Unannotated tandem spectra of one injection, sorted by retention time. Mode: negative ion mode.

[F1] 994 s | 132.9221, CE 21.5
115.9193 100
132.9221 21
100.9322 5

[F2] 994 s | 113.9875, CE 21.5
68.9942 100
69.9976 88
113.9875 18
97.9299 9
59.0487 5

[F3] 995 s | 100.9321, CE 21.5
100.9321 100
70.9034 6
98.0914 1

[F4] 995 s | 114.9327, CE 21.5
114.9326 100
99.9243 53
68.9942 37
97.9299 8
51.0723 3

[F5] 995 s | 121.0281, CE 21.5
121.0282 100
69.2094 52
69.2052 12
97.2678 5
106.6181 4
73.2748 3
93.5158 3
97.2930 3
70.6668 2

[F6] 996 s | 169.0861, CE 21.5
125.0958 100
169.0861 36
71.0486 6
125.0598 5

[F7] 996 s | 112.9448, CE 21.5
68.9942 100

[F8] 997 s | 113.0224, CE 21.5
68.9942 100

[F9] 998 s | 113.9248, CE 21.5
68.9942 100
69.9976 92
113.9248 81
71.0634 11
97.9298 9

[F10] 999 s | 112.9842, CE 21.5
68.9942 100
112.9842 10

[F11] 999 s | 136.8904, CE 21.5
136.8904 100
93.0331 16
93.0442 12
119.9302 5

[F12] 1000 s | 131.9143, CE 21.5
115.9193 100
70.6200 16
99.9245 13
100.9321 7

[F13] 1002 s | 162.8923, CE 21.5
162.8925 100
118.9913 8
118.9230 6
119.0487 4

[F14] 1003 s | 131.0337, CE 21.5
113.9247 100
99.9244 36
87.0434 34
85.0644 20
131.0334 15
87.8960 13

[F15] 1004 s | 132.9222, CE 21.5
115.9193 100
132.9220 21
100.9320 6
116.9197 5

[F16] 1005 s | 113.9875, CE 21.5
68.9942 100
69.9976 87
113.9873 18
97.9298 8

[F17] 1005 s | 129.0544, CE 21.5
85.0282 100
97.0845 45
73.9338 44
98.8999 44

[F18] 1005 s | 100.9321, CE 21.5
100.9321 100
83.9285 1
53.9307 1

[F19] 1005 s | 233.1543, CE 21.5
233.1543 100
71.0279 5
71.0321 3
83.0487 2
200.9396 2
201.9404 2
159.8925 2
200.9013 2
149.9859 2

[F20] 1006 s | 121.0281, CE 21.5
121.0281 100
70.8296 18
70.8339 7
58.7700 4
54.0933 4
70.1891 3
110.7176 3

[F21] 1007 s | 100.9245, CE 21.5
100.9245 100
90.9594 2

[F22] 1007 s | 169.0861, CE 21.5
125.0958 100
169.0858 30
71.0486 14
125.0597 9
147.0007 8
67.9212 7
53.9667 7

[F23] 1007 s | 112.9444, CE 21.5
68.9942 100

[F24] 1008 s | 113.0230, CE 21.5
68.9942 100

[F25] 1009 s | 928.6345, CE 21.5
112.9842 100
68.9942 12

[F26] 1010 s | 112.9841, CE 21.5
68.9942 100
112.9842 10

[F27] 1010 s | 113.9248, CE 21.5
68.9942 100
69.9976 85
113.9248 67
97.9298 7
59.0486 5

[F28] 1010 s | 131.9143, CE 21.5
115.9193 100
71.0623 13
99.9241 11
100.9321 5

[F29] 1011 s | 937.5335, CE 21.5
937.5340 100
541.2108 18
891.5299 10
809.2755 3
582.5554 2
291.2745 2
199.1100 2
382.6737 2

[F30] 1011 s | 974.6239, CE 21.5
158.9744 100
115.9193 42
100.9321 13

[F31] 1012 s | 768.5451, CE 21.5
158.9744 100
115.9193 40
100.9320 13
277.2163 5
204.0468 4

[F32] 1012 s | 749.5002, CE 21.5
112.9842 100
68.9942 17
158.8914 7
159.8922 4

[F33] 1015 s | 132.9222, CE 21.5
115.9193 100
132.9220 21
100.9320 6

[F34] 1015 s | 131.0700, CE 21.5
87.0436 100
113.9245 57
99.9244 54
131.0701 46
85.0643 23
113.0233 13

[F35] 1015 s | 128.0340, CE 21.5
128.0340 100
85.0280 15
102.1239 10
52.9993 10
105.9202 9

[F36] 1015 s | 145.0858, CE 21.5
115.9193 100
100.9321 39
116.9194 12
101.0593 9
83.0487 7
145.0859 6
116.9272 5

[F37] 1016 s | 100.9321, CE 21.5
100.9321 100
100.9245 42
99.9243 37
100.9442 19

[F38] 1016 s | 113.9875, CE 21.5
68.9942 100
69.9976 81
113.9876 19
97.9298 9

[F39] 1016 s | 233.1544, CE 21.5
233.1543 100
83.0486 2
58.0399 1
200.9397 1

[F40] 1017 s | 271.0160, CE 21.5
112.9843 100
164.1816 6
103.9871 6

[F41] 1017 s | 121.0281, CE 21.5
121.0281 100
70.8326 12
70.8284 8
52.7427 4
109.0691 3
68.6122 3
57.1232 3
56.4633 3

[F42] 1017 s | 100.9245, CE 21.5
100.9245 100
54.9078 2

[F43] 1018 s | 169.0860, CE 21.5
125.0958 100
169.0859 46
70.9401 22
70.9442 11
125.0596 8
71.0488 5
99.8675 5
71.8997 4

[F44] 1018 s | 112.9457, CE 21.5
68.9942 100

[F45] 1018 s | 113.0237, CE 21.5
68.9942 100

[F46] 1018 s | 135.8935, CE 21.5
135.8934 100
71.2092 26
79.5426 7
98.6326 6
89.5798 6
50.6585 6
76.5707 6

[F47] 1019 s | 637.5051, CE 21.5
595.5737 100
376.4036 92
276.0193 82
50.9612 81
83.9259 80

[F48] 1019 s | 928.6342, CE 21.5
112.9842 100
68.9942 12
71.0620 4

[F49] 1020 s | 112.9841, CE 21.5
68.9942 100
112.9842 11

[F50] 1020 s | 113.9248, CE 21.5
68.9942 100
69.9976 91
113.9248 88
97.9299 11

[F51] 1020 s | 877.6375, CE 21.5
61.9868 100
70.9977 11

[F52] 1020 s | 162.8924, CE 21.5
162.8926 100
118.9912 12
119.0481 8
124.0039 4

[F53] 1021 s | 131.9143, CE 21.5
115.9193 100
99.9243 15
100.9324 5

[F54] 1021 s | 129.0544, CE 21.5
97.2681 100
85.0281 58
100.1952 27
110.8268 26
55.0120 25
82.7889 25
91.4143 23
97.1391 23

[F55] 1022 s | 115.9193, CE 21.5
115.9193 100
99.9243 9

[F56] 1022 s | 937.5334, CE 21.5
937.5343 100
541.2115 16
891.5275 8
282.0821 3
885.9684 3
479.9014 2
278.1434 2
788.5936 2
68.0783 2
225.1577 2
116.0411 2
107.0890 2
104.0647 2

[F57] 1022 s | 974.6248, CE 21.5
158.9744 100
115.9193 43
100.9321 14

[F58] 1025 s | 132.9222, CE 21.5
115.9193 100
132.9220 20
100.9320 6

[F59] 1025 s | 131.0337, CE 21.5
113.9248 100
87.0434 62
99.9241 51
131.0334 28
85.0646 20
78.9798 17

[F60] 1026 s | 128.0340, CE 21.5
128.0340 100
71.2107 53
71.2062 20
85.0277 14
57.4969 13
115.5102 12
63.7999 12

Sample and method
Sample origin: Solanum lycopersicum
MS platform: Thermo Q Exactive Plus Orbitrap
Treatment: control (no waterlogging)
Strain: Moneymaker
Material: roots
Extract: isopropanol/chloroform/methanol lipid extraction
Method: C30 reversed phase, negative mode
This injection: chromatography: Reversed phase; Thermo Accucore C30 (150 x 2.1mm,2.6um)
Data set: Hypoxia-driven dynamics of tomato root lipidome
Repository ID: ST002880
